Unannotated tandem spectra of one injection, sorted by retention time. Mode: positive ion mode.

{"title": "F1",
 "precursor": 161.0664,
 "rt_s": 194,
 "mass": [92.0491, 98.9917, 102.0332, 113.0914, 116.0493, 118.0536, 119.0591, 121.0384, 127.0288, 131.0617, 132.0681, 133.0753, 134.0504, 134.0805, 135.0851, 136.0340, 143.0600, 143.0930, 144.0628, 145.0415, 145.0752, 146.0819],
 "RelativeIntensity": [133, 29, 81, 31, 50, 47, 250, 30, 34, 189, 410, 999, 45, 38, 48, 34, 219, 42, 31, 33, 70, 46]}

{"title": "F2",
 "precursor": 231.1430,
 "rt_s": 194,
 "mass": [92.0502, 112.9540, 113.9750, 123.0785, 131.0599, 132.0681, 133.0749, 137.0573, 145.0751, 157.9965, 159.0898, 169.0780, 170.9859, 171.0536, 171.0940, 173.9684, 186.1072, 199.1211, 213.1380, 214.1011, 215.1545, 229.0993],
 "RelativeIntensity": [196, 196, 218, 203, 671, 517, 999, 314, 778, 221, 214, 203, 235, 207, 328, 203, 232, 253, 243, 382, 293, 200]}

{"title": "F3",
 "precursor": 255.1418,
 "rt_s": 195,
 "mass": [92.0477, 95.0857, 131.0614, 132.0669, 132.9594, 133.0766, 142.9556, 145.0763, 146.0788, 150.9681, 159.0907, 169.0757, 172.1002, 182.0853, 183.0919, 184.0923, 185.1067, 186.1160, 187.1225, 197.1053, 199.1248, 215.1191],
 "RelativeIntensity": [182, 289, 999, 611, 236, 742, 175, 319, 107, 169, 185, 116, 131, 106, 133, 130, 118, 114, 794, 187, 134, 114]}

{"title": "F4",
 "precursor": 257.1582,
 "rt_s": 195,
 "mass": [98.9738, 131.0611, 132.0679, 132.9575, 133.0742, 145.0763, 146.0821, 157.0761, 159.0921, 171.0917, 172.1003, 184.1004, 185.1083, 186.1167, 187.1243, 188.1280, 197.1090, 199.1247, 213.1408, 215.1563, 239.1544, 255.1494],
 "RelativeIntensity": [85, 999, 949, 93, 192, 203, 66, 54, 86, 134, 64, 55, 102, 63, 533, 81, 44, 323, 46, 73, 48, 63]}

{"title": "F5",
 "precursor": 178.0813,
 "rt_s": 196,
 "mass": [51.9408, 91.0494, 94.0635, 95.0818, 98.9732, 105.9478, 116.9889, 118.0589, 120.0450, 123.0751, 129.0399, 131.0606, 132.0645, 133.0696, 134.0708, 135.0686, 136.0766, 158.0815, 159.0938, 167.0666, 175.1297, 176.1270],
 "RelativeIntensity": [69, 99, 448, 67, 98, 69, 68, 84, 178, 62, 63, 99, 167, 130, 84, 144, 999, 61, 158, 121, 61, 147]}

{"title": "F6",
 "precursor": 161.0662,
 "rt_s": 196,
 "mass": [104.0477, 107.0684, 112.9897, 118.0576, 119.0618, 120.0821, 121.0122, 123.0751, 124.0521, 124.8730, 124.9686, 130.0591, 131.0619, 132.0688, 133.0732, 143.0645, 144.0638, 145.0359, 145.0776, 146.0579, 146.0885, 155.0616],
 "RelativeIntensity": [106, 87, 98, 110, 205, 94, 102, 100, 118, 114, 96, 96, 531, 999, 437, 173, 102, 85, 350, 100, 153, 104]}

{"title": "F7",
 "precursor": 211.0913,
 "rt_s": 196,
 "mass": [49.9633, 59.9291, 112.9512, 113.0407, 119.0666, 124.0698, 131.0566, 131.0743, 137.0588, 145.0774, 146.0831, 150.0915, 167.0603, 169.0646, 170.0744, 171.0900, 183.0784, 184.0851, 192.1068, 194.0711, 195.0799, 202.1771],
 "RelativeIntensity": [241, 205, 238, 208, 195, 198, 221, 186, 186, 290, 212, 189, 999, 195, 247, 312, 231, 966, 215, 862, 605, 234]}

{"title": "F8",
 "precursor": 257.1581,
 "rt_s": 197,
 "mass": [98.9732, 104.0458, 119.0611, 131.0602, 132.0680, 132.9582, 133.0747, 142.9539, 145.0756, 159.0932, 171.0926, 172.1018, 183.0940, 184.1016, 185.1078, 187.1243, 197.1080, 199.1259, 200.1288, 211.1270, 213.1416, 215.1551],
 "RelativeIntensity": [87, 58, 96, 999, 804, 114, 184, 61, 222, 124, 111, 94, 74, 64, 84, 321, 111, 240, 58, 78, 64, 101]}

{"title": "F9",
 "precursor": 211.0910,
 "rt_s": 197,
 "mass": [112.9473, 119.0882, 121.1041, 127.9045, 129.0736, 131.0622, 132.0636, 140.0494, 140.1349, 140.9661, 157.0750, 167.0610, 169.0672, 172.0962, 183.0774, 184.0911, 185.0895, 186.0761, 194.0715, 195.0752, 195.0795, 195.1311],
 "RelativeIntensity": [226, 234, 238, 242, 226, 222, 397, 343, 226, 263, 418, 999, 447, 230, 313, 823, 355, 230, 548, 673, 422, 259]}

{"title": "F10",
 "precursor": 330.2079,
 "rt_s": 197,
 "mass": [91.0531, 125.0730, 131.0632, 132.0655, 133.0763, 141.1125, 145.0765, 146.0780, 149.0605, 157.0763, 171.0828, 186.1130, 215.1528, 231.0358, 243.1521, 257.1643, 260.1817, 285.2017, 287.0833, 313.1930, 314.1963, 315.2394],
 "RelativeIntensity": [112, 116, 122, 159, 246, 114, 180, 177, 206, 175, 142, 114, 173, 118, 211, 122, 138, 186, 130, 999, 182, 126]}

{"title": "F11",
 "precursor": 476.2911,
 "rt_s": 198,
 "mass": [89.0602, 99.0431, 131.0725, 133.0850, 134.0893, 175.0946, 177.1139, 178.1163, 209.1063, 219.1168, 221.1442, 227.0721, 229.1620, 239.1569, 249.1126, 308.1201, 367.4173, 415.2532, 416.2804, 417.2415, 459.2780, 460.2835],
 "RelativeIntensity": [179, 89, 102, 999, 151, 113, 719, 104, 109, 150, 119, 90, 99, 106, 194, 95, 89, 101, 89, 95, 303, 151]}

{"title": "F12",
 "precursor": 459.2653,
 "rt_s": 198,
 "mass": [129.0653, 131.0601, 132.0639, 133.0869, 172.1398, 197.1223, 201.1012, 210.9652, 212.0121, 213.0354, 218.0129, 218.9976, 230.9723, 258.1285, 263.1377, 267.1212, 297.0985, 367.2153, 389.1944, 443.2669, 457.2550, 459.2614],
 "RelativeIntensity": [109, 999, 204, 170, 93, 98, 113, 101, 138, 98, 97, 100, 95, 95, 142, 134, 105, 111, 97, 108, 492, 150]}

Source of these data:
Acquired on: impact
Preparation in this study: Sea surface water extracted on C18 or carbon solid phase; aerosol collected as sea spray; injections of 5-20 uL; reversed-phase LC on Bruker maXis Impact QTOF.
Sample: extract: aerosol headspace collection; method: injection 10 uL; material: sea spray aerosol
Study: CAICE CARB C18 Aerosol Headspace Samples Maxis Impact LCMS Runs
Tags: CAICE
